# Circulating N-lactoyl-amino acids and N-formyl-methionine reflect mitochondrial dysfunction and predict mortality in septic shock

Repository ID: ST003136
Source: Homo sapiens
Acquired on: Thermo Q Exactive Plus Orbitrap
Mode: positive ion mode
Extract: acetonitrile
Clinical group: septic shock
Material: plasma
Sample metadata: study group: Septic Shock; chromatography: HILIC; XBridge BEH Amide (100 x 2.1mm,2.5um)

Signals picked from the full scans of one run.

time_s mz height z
84 123.079 3.3e8 -
84 124.087 1.7e8 -
84 81.045 1.0e7 -
84 139.074 2.6e6 -
87 138.055 3.0e6 -
87 149.023 1.3e6 -
88 346.121 6.3e6 -
88 585.270 3.7e6 -
88 581.238 3.5e6 1
88 180.102 2.4e6 -
88 252.028 1.9e6 -
88 299.138 1.2e6 -
88 81.070 1.2e6 -
89 834.599 8.9e6 1
89 792.588 4.2e6 1
89 832.583 2.9e6 1
89 478.261 2.8e6 -
89 820.619 2.5e6 1
89 818.604 2.3e6 1
89 378.111 2.0e6 1
89 822.634 1.8e6 1
89 80.049 1.3e6 -
90 782.568 5.9e7 1
90 810.599 4.7e7 1
90 808.583 2.5e7 1
90 806.568 2.2e7 1
90 794.604 1.8e7 1
90 768.588 9.1e6 1
90 766.573 6.2e6 1
90 86.950 2.9e6 -
90 90.065 2.1e6 -
90 149.117 1.8e6 -
90 87.062 1.2e6 -
92 784.583 5.1e7 1
92 780.552 4.6e6 1
92 184.073 2.6e6 -
92 742.573 2.2e6 1
92 87.174 2.1e6 -
93 172.071 2.1e9 1
93 758.568 1.5e8 1
93 128.045 1.1e8 1
93 786.599 8.3e7 1
93 173.069 2.2e7 1
93 756.552 9.0e6 1
93 87.398 3.7e6 -
93 82.052 3.6e6 -
93 84.395 3.0e6 1
93 744.588 2.7e6 1
93 84.619 1.9e6 -
93 772.583 1.9e6 1
93 98.047 1.7e6 -
93 87.510 1.7e6 -
93 81.044 1.6e6 -
93 111.043 1.3e6 -
93 768.552 1.3e6 1
94 760.583 1.1e8 1
94 732.552 2.5e7 1
94 84.284 7.8e6 -
94 730.537 2.9e6 1
94 746.567 1.7e6 1
94 772.619 1.2e6 1
95 294.159 9.8e6 1
95 84.507 5.4e6 -
95 431.315 3.3e6 1
95 746.604 3.0e6 1
95 137.071 2.6e6 -
95 172.046 1.9e6 -
95 172.040 1.6e6 -
95 718.573 1.4e6 1
95 371.257 1.4e6 1
95 744.552 1.2e6 1
96 195.087 4.2e7 1
96 240.078 2.2e6 1
96 706.537 1.9e6 -
96 170.056 1.5e6 -
97 188.066 1.1e8 1
97 207.149 6.5e7 1
97 426.357 1.4e7 1
97 703.574 1.4e7 1
97 403.360 1.4e7 1
97 701.558 1.1e7 1
97 400.342 9.0e6 1
97 398.326 6.8e6 1
97 472.217 6.2e6 1
97 424.341 6.0e6 1
97 550.196 4.4e6 1
97 675.543 3.8e6 1
97 811.666 3.7e6 1
97 729.589 1.8e6 1
97 428.374 1.6e6 -
97 144.040 1.5e6 -
97 149.023 1.5e6 -
97 358.277 1.2e6 -
97 809.651 1.2e6 1
98 214.089 4.2e7 1
98 114.091 1.1e7 1
98 151.099 1.1e7 1
98 428.279 8.8e6 1
98 136.076 1.5e6 -
100 381.367 1.5e7 1
